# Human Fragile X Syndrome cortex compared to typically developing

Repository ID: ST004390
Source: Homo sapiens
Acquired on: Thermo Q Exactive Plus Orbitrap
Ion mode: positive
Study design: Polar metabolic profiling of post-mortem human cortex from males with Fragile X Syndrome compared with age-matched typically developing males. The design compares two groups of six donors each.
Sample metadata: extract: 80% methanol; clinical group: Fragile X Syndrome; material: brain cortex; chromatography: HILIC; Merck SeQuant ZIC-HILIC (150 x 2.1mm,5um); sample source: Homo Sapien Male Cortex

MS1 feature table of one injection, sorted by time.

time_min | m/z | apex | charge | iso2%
4.81 | 226.082 | 1.0e5 | - | -
4.81 | 226.024 | 9.7e4 | - | -
4.81 | 192.102 | 9.6e4 | - | -
4.81 | 82.066 | 9.0e4 | - | -
4.81 | 277.199 | 8.7e4 | - | -
4.81 | 188.129 | 7.9e4 | - | -
4.81 | 121.065 | 7.8e4 | - | -
4.81 | 300.779 | 7.4e4 | - | -
4.81 | 233.113 | 7.1e4 | - | -
4.81 | 182.081 | 5.9e4 | - | -
4.83 | 250.051 | 6.1e5 | - | -
4.83 | 279.093 | 5.6e5 | - | -
4.83 | 194.084 | 3.7e5 | - | -
4.83 | 298.114 | 2.9e5 | - | -
4.83 | 93.070 | 2.5e5 | - | -
4.83 | 167.083 | 2.0e5 | - | -
4.83 | 200.092 | 1.8e5 | - | -
4.83 | 172.112 | 1.6e5 | - | -
4.83 | 454.119 | 1.6e5 | - | -
4.83 | 168.069 | 8.7e4 | - | -
4.83 | 256.263 | 7.1e4 | - | -
4.83 | 83.086 | 6.8e4 | - | -
4.83 | 148.076 | 6.5e4 | - | -
4.86 | 267.058 | 2.4e5 | - | -
4.86 | 172.097 | 1.6e5 | - | -
4.86 | 190.086 | 1.5e5 | - | -
4.86 | 268.126 | 1.3e5 | - | -
4.86 | 144.081 | 1.2e5 | - | -
4.86 | 119.073 | 1.1e5 | - | -
4.86 | 731.604 | 1.0e5 | - | -
4.86 | 237.090 | 1.0e5 | - | -
4.86 | 449.009 | 9.4e4 | - | -
4.86 | 92.058 | 7.6e4 | - | -
4.86 | 231.170 | 7.3e4 | - | -
4.86 | 112.087 | 7.3e4 | - | -
4.86 | 79.055 | 7.1e4 | - | -
4.86 | 109.101 | 6.0e4 | - | -
4.86 | 284.961 | 5.8e4 | - | -
4.86 | 286.958 | 5.5e4 | - | -
4.88 | 250.104 | 5.4e5 | 1 | -
4.88 | 120.085 | 3.6e5 | - | -
4.88 | 166.080 | 3.3e5 | - | -
4.88 | 120.077 | 3.1e5 | - | -
4.88 | 119.035 | 1.6e5 | - | -
4.88 | 269.074 | 1.4e5 | - | -
4.88 | 187.108 | 1.2e5 | - | -
4.88 | 214.099 | 1.2e5 | - | -
4.88 | 120.095 | 1.1e5 | - | -
4.91 | 143.082 | 5.2e5 | - | -
4.91 | 146.081 | 2.8e5 | - | -
4.91 | 102.047 | 1.7e5 | - | -
4.91 | 105.070 | 1.2e5 | - | -
4.91 | 284.143 | 1.0e5 | - | -
4.91 | 404.217 | 8.2e4 | - | -
4.91 | 217.118 | 8.0e4 | - | -
4.93 | 132.065 | 4.0e5 | - | -
4.93 | 283.129 | 2.2e5 | - | -
4.93 | 108.045 | 1.8e5 | - | -
4.93 | 105.066 | 8.8e4 | - | -
4.93 | 311.146 | 8.1e4 | - | -
4.93 | 181.053 | 7.8e4 | - | -
4.93 | 365.206 | 7.2e4 | - | -
4.93 | 272.185 | 6.9e4 | - | -
4.93 | 115.059 | 6.8e4 | - | -
4.95 | 246.145 | 5.4e5 | - | -
4.95 | 175.108 | 4.2e5 | - | -
4.95 | 72.045 | 1.5e5 | - | -
4.95 | 245.077 | 1.3e5 | - | -
4.95 | 102.055 | 1.1e5 | - | -
4.95 | 148.043 | 8.9e4 | - | -
4.95 | 241.179 | 7.3e4 | - | -
4.95 | 311.179 | 6.2e4 | - | -
4.95 | 307.078 | 5.9e4 | - | -
4.95 | 150.058 | 5.6e4 | - | -
4.95 | 115.050 | 5.5e4 | - | -
4.98 | 180.032 | 5.6e5 | - | -
4.98 | 208.064 | 2.6e5 | - | -
4.98 | 300.277 | 1.7e5 | - | -
4.98 | 284.197 | 1.6e5 | - | -
4.98 | 232.064 | 1.3e5 | - | -
4.98 | 289.040 | 8.2e4 | - | -
5.00 | 126.066 | 3.8e5 | - | -
5.00 | 95.061 | 2.4e5 | - | -
5.00 | 278.117 | 1.4e5 | - | -
5.00 | 213.160 | 8.4e4 | - | -
5.00 | 175.131 | 7.8e4 | - | -
5.03 | 186.076 | 1.2e5 | - | -
5.03 | 244.111 | 9.0e4 | - | -
5.03 | 143.154 | 8.5e4 | - | -
5.03 | 428.275 | 6.1e4 | - | -
5.05 | 129.102 | 5.6e5 | - | -
5.05 | 140.071 | 1.9e5 | - | -
5.05 | 112.076 | 1.6e5 | - | -
5.05 | 120.066 | 1.4e5 | - | -
5.05 | 205.064 | 9.2e4 | - | -
5.05 | 279.101 | 8.2e4 | - | -
5.05 | 338.341 | 6.4e4 | - | -
5.07 | 137.035 | 6.3e5 | - | -
5.07 | 84.081 | 3.7e5 | - | -
5.07 | 241.070 | 3.6e5 | - | -
